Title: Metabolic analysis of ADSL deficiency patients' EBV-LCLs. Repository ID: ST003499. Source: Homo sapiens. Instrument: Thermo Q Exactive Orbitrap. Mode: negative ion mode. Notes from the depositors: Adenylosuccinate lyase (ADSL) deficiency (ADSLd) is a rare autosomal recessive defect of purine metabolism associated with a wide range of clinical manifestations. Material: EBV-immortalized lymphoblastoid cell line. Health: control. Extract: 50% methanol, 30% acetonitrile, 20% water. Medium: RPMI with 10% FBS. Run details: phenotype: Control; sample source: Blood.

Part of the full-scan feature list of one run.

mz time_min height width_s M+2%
114.936 9.89 7.2e4 9 -
155.947 9.89 6.9e4 26 -
174.955 9.91 3.1e5 38 -
140.919 9.91 1.8e5 30 -
239.014 9.91 1.7e5 9 -
253.969 9.91 1.6e5 14 -
319.941 9.91 1.2e5 13 -
359.955 9.91 1.1e5 13 -
233.924 9.91 9.5e4 34 -
231.987 9.91 9.1e4 11 -
329.103 9.91 6.9e4 13 -
359.934 9.91 6.9e4 11 -
203.093 9.91 6.8e4 48 -
486.221 9.91 6.1e4 18 -
232.925 9.93 5.5e5 33 -
80.917 9.93 2.8e5 45 -
254.882 9.93 1.3e5 29 -
313.932 9.93 1.0e5 14 -
191.995 9.93 8.0e4 11 -
310.902 9.93 7.3e4 16 -
140.035 9.93 7.0e4 54 -
234.922 9.93 6.6e4 23 -
259.082 9.93 5.7e4 46 -
153.056 9.93 5.1e4 28 -
144.975 9.95 4.9e5 158 -
228.932 9.95 3.2e5 31 -
195.906 9.95 1.0e5 38 -
331.072 9.95 9.7e4 31 -
224.763 9.95 9.4e4 51 -
272.883 9.95 8.9e4 18 -
139.976 9.95 6.5e4 46 -
312.011 9.95 5.7e4 26 -
200.986 9.95 5.2e4 21 -
268.925 9.95 5.0e4 16 -
173.957 9.97 4.5e5 35 -
162.960 9.97 3.6e5 40 -
188.939 9.97 1.6e5 40 -
156.943 9.97 1.4e5 39 -
294.904 9.97 1.3e5 19 -
334.897 9.97 1.0e5 23 -
206.950 9.97 1.0e5 34 -
146.966 9.97 1.0e5 38 -
193.035 9.99 4.0e5 19 -
252.884 9.99 1.2e5 33 -
298.046 9.99 6.9e4 16 -
126.056 9.99 6.2e4 38 -
111.009 9.99 5.4e4 14 -
117.929 9.99 5.2e4 43 -
203.834 10.01 1.6e5 133 -
84.991 10.01 6.8e4 48 -
94.972 10.01 6.6e4 19 -
233.103 10.01 5.2e4 8 -
131.046 10.03 5.6e5 4 -
276.064 10.03 1.4e5 9 -
313.001 10.03 1.2e5 8 -
207.830 10.03 7.7e4 30 -
378.973 10.03 6.1e4 8 -
302.073 10.03 5.9e4 9 -
230.039 10.05 2.6e5 10 -
273.008 10.05 2.2e5 9 -
357.077 10.05 1.8e5 8 -
322.114 10.05 1.2e5 8 -
397.070 10.05 8.2e4 5 -
94.993 10.05 7.9e4 9 -
397.005 10.05 7.5e4 9 -
334.106 10.05 5.8e4 15 -
268.740 10.05 5.2e4 39 -
207.036 10.07 4.8e5 28 -
231.087 10.07 7.9e4 50 -
671.198 10.07 6.3e4 5 -
269.249 10.07 5.6e4 30 -
181.087 10.07 5.5e4 44 -
107.025 10.10 1.8e5 6 -
503.147 10.10 1.8e5 8 -
366.152 10.10 1.1e5 9 -
325.126 10.10 9.5e4 11 -
99.020 10.10 6.8e4 19 -
145.043 10.12 5.5e5 5 -
115.040 10.12 5.5e5 136 -
335.095 10.12 4.8e5 14 -
808.120 10.12 1.9e5 14 -
692.252 10.12 8.5e4 10 -
149.061 10.12 7.1e4 15 -
156.030 10.12 6.8e4 7 -
251.026 10.12 6.7e4 9 -
213.049 10.12 6.6e4 15 -
159.103 10.12 6.4e4 34 -
300.131 10.12 6.3e4 15 -
133.014 10.12 6.1e4 21 -
385.147 10.14 7.1e5 15 -
99.056 10.14 2.3e5 198 -
239.077 10.14 2.3e5 16 -
72.993 10.14 7.7e4 34 -
143.046 10.14 7.2e4 15 -
403.556 10.16 3.9e5 12 -
129.039 10.16 2.2e5 7 -
817.268 10.16 1.9e5 12 -
329.078 10.16 1.0e5 11 -
383.194 10.16 9.5e4 12 -
254.698 10.16 9.4e4 12 -
201.019 10.18 3.3e5 19 -
191.020 10.18 1.0e5 7 -
71.014 10.18 9.2e4 9 -
145.054 10.20 7.0e5 11 -
649.216 10.20 4.8e5 14 -
130.087 10.20 3.6e5 302 -
145.014 10.20 2.9e5 9 -
109.041 10.20 2.2e5 14 -
265.021 10.20 1.3e5 16 -
329.087 10.20 1.1e5 10 -
497.139 10.20 1.0e5 9 -
243.039 10.20 1.0e5 9 -
101.072 10.22 5.8e5 14 -
107.025 10.22 3.7e5 11 -
145.071 10.22 3.5e5 14 -
145.051 10.22 3.0e5 10 -
97.041 10.22 1.9e5 57 -
82.030 10.22 1.4e5 33 -
183.018 10.22 1.3e5 11 -
219.186 10.22 1.2e5 30 -
643.199 10.22 5.8e4 11 -
251.148 10.22 5.7e4 30 -
229.044 10.24 7.1e5 17 -
145.069 10.24 5.5e5 15 -
356.150 10.24 4.4e5 14 -
100.040 10.24 3.3e5 84 -
145.075 10.24 2.9e5 14 -
524.201 10.24 1.4e5 14 -
475.147 10.24 1.4e5 10 -
219.164 10.24 1.4e5 25 -
467.149 10.26 6.5e5 11 -
125.900 10.26 4.0e5 17 -
145.073 10.26 2.0e5 15 -
803.251 10.26 1.6e5 11 -
128.049 10.26 1.0e5 4 -
111.020 10.28 5.6e5 15 -
95.025 10.28 3.8e5 15 -
635.200 10.28 3.2e5 14 -
132.043 10.28 2.9e5 13 -
143.916 10.28 2.6e5 4 -
115.921 10.28 2.4e5 5 -
145.048 10.28 2.0e5 7 -
187.061 10.28 1.5e5 179 -
145.035 10.28 9.9e4 7 -
244.987 10.28 9.5e4 11 -
140.035 10.28 7.8e4 22 -
366.152 10.28 7.0e4 13 -
99.926 10.28 6.9e4 10 -
145.081 10.30 4.6e5 13 -
621.185 10.30 1.5e5 9 -
263.100 10.30 1.4e5 9 -
789.237 10.30 1.0e5 5 -
230.048 10.30 5.7e4 16 -
86.025 10.32 2.0e5 93 -
453.133 10.32 1.8e5 8 -
215.029 10.32 1.4e5 14 -
196.867 10.32 1.2e5 27 -
371.131 10.32 1.2e5 18 -
115.023 10.32 8.7e4 11 -
214.049 10.32 8.3e4 11 -
342.134 10.32 7.8e4 13 -
97.030 10.32 7.5e4 28 -
223.798 10.32 6.2e4 16 -
325.126 10.32 6.1e4 8 -
98.025 10.34 6.8e5 52 -
285.082 10.34 6.4e5 10 -
305.012 10.34 6.1e5 13 -
131.041 10.34 2.1e5 13 -
321.079 10.34 2.1e5 9 -
158.082 10.34 9.7e4 19 -
177.023 10.34 9.0e4 10 -
94.993 10.34 8.6e4 8 -
93.019 10.34 8.5e4 232 -
187.004 10.34 7.5e4 8 -
126.020 10.34 5.3e4 9 -
130.059 10.34 5.3e4 14 -
211.098 10.34 5.2e4 18 -
489.131 10.37 1.3e5 5 -
176.817 10.37 1.2e5 11 -
249.055 10.37 1.1e5 15 -
487.178 10.37 7.5e4 13 -
371.066 10.37 6.3e4 15 -
475.115 10.37 5.2e4 6 -
193.021 10.39 1.9e5 9 -
341.109 10.39 1.3e5 14 -
343.062 10.39 1.2e5 8 -
94.977 10.39 9.2e4 16 -
357.077 10.39 7.8e4 9 -
123.020 10.39 7.2e4 8 -
180.813 10.39 7.2e4 10 -
264.161 10.39 6.3e4 16 -
139.040 10.39 5.4e4 38 -
112.999 10.39 5.2e4 14 -
227.129 10.39 5.1e4 25 -
273.008 10.41 1.9e5 10 -
216.024 10.41 1.5e5 13 -
258.992 10.41 1.3e5 9 -
397.005 10.41 7.0e4 10 -
159.030 10.41 6.5e4 19 -
94.971 10.41 6.1e4 20 -
